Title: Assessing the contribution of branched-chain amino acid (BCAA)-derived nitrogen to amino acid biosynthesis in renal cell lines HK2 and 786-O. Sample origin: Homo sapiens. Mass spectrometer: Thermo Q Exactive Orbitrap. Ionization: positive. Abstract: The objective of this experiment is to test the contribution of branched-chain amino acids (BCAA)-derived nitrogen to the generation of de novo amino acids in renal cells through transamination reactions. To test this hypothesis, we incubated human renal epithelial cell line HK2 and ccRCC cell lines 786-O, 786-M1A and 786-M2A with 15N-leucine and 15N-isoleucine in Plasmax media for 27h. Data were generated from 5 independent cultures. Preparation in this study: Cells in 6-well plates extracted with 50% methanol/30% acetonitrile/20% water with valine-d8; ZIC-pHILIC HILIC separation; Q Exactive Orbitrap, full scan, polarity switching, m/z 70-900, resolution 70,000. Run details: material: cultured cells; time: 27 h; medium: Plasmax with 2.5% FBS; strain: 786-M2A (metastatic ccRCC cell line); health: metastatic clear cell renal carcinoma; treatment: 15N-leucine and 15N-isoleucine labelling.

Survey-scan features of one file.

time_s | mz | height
596 | 158.096 | 8.8e4
597 | 123.040 | 2.9e5
597 | 95.060 | 2.6e5
597 | 263.073 | 2.4e5
597 | 165.113 | 1.4e5
597 | 336.310 | 1.3e5
597 | 163.053 | 1.2e5
598 | 130.043 | 4.4e5
598 | 156.071 | 3.6e5
598 | 332.184 | 3.3e5
599 | 147.069 | 9.1e5
599 | 482.404 | 2.7e5
599 | 234.133 | 2.4e5
599 | 101.059 | 2.1e5
599 | 570.455 | 1.7e5
599 | 251.175 | 1.7e5
601 | 132.036 | 3.7e5
601 | 81.044 | 2.8e5
601 | 146.092 | 2.2e5
601 | 236.149 | 2.0e5
601 | 512.414 | 1.8e5
601 | 385.316 | 8.9e4
602 | 130.044 | 6.1e5
602 | 132.057 | 3.8e5
602 | 427.153 | 2.7e5
602 | 130.010 | 2.5e5
602 | 130.089 | 2.5e5
602 | 85.048 | 2.2e5
602 | 231.032 | 8.6e4
603 | 147.094 | 7.1e5
603 | 130.065 | 5.2e5
603 | 185.032 | 3.9e5
603 | 527.140 | 2.4e5
603 | 452.392 | 1.7e5
603 | 130.060 | 1.3e5
604 | 151.047 | 1.1e6
604 | 402.127 | 5.8e5
604 | 102.055 | 5.4e5
604 | 380.145 | 4.3e5
604 | 359.090 | 3.6e5
604 | 367.163 | 3.5e5
604 | 195.122 | 3.3e5
604 | 315.127 | 2.3e5
604 | 337.108 | 9.3e4
606 | 191.040 | 9.3e5
606 | 448.142 | 7.6e5
606 | 445.164 | 7.5e5
606 | 358.163 | 6.8e5
606 | 438.377 | 3.6e5
606 | 156.057 | 2.3e5
606 | 117.091 | 1.6e5
606 | 253.014 | 9.7e4
606 | 112.039 | 8.9e4
607 | 152.032 | 6.7e5
607 | 97.991 | 5.1e5
607 | 131.047 | 4.7e5
607 | 132.095 | 1.7e5
607 | 87.055 | 1.5e5
608 | 147.055 | 5.0e5
608 | 350.112 | 4.9e5
608 | 332.998 | 3.2e5
608 | 130.036 | 3.1e5
608 | 125.071 | 3.0e5
608 | 89.059 | 2.2e5
608 | 317.192 | 1.9e5
608 | 125.107 | 1.8e5
609 | 130.044 | 6.7e5
609 | 132.101 | 3.7e5
609 | 129.138 | 3.6e5
609 | 147.124 | 3.1e5
609 | 177.024 | 2.5e5
609 | 174.992 | 2.4e5
609 | 232.040 | 1.5e5
609 | 128.107 | 1.5e5
609 | 115.075 | 8.6e4
611 | 147.086 | 3.4e5
611 | 134.057 | 2.2e5
611 | 213.022 | 2.2e5
611 | 130.058 | 2.1e5
611 | 130.008 | 2.0e5
611 | 259.107 | 1.8e5
612 | 147.026 | 3.1e5
612 | 147.097 | 2.9e5
612 | 99.055 | 2.4e5
612 | 236.149 | 1.7e5
612 | 189.123 | 1.6e5
612 | 193.058 | 1.4e5
612 | 138.066 | 1.4e5
612 | 129.102 | 1.3e5
612 | 172.133 | 1.2e5
613 | 241.154 | 9.2e5
613 | 172.116 | 7.6e5
613 | 155.042 | 6.8e5
613 | 177.054 | 2.4e5
613 | 198.185 | 1.5e5
613 | 155.046 | 1.5e5
613 | 112.112 | 1.4e5
613 | 170.117 | 1.4e5
613 | 306.254 | 1.4e5
613 | 158.173 | 1.2e5
